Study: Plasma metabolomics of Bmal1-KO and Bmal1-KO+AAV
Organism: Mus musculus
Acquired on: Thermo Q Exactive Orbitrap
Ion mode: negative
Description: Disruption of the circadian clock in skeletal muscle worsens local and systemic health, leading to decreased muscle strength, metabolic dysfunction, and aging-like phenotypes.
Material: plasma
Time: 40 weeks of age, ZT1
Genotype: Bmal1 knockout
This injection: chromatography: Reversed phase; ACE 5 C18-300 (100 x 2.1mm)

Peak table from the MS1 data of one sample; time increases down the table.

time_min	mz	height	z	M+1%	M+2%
0.70	632.654	3.0e5	-	-	-
0.70	514.739	2.7e5	-	-	-
0.70	598.707	2.6e5	-	-	-
0.70	674.638	2.5e5	-	-	-
0.70	532.717	2.4e5	-	-	-
0.70	512.742	2.3e5	-	-	-
0.70	454.783	2.3e5	-	-	-
0.70	672.641	2.2e5	-	-	-
0.70	600.704	2.2e5	-	-	-
0.70	688.616	2.1e5	-	-	-
0.70	646.633	2.1e5	-	-	-
0.70	612.684	2.0e5	-	-	-
0.70	528.722	1.9e5	-	-	-
0.70	574.694	1.8e5	-	-	-
0.70	516.737	1.8e5	-	-	-
0.70	570.701	1.5e5	-	-	-
0.70	476.757	1.1e5	-	-	-
0.71	488.737	8.1e5	-	-	-
0.71	430.778	7.0e5	-	-	-
0.71	404.775	6.3e5	-	-	-
0.71	428.781	5.6e5	-	-	-
0.71	490.734	5.2e5	-	-	-
0.71	604.652	5.0e5	-	-	-
0.71	546.695	4.9e5	-	-	-
0.71	486.740	4.7e5	-	-	-
0.71	606.650	4.7e5	-	-	-
0.71	406.772	4.2e5	-	-	-
0.71	620.627	4.2e5	-	-	-
0.71	548.691	4.1e5	-	-	-
0.71	622.625	3.9e5	-	-	-
0.71	402.778	3.9e5	-	-	-
0.71	562.668	3.8e5	-	-	-
0.71	530.720	3.7e5	-	-	-
0.71	432.775	3.7e5	-	-	-
0.71	522.687	3.6e5	-	-	-
0.71	446.752	3.5e5	-	-	-
0.71	578.647	3.2e5	-	-	-
0.71	590.675	2.9e5	-	-	-
0.71	588.677	2.8e5	-	-	-
0.71	664.608	2.8e5	-	-	-
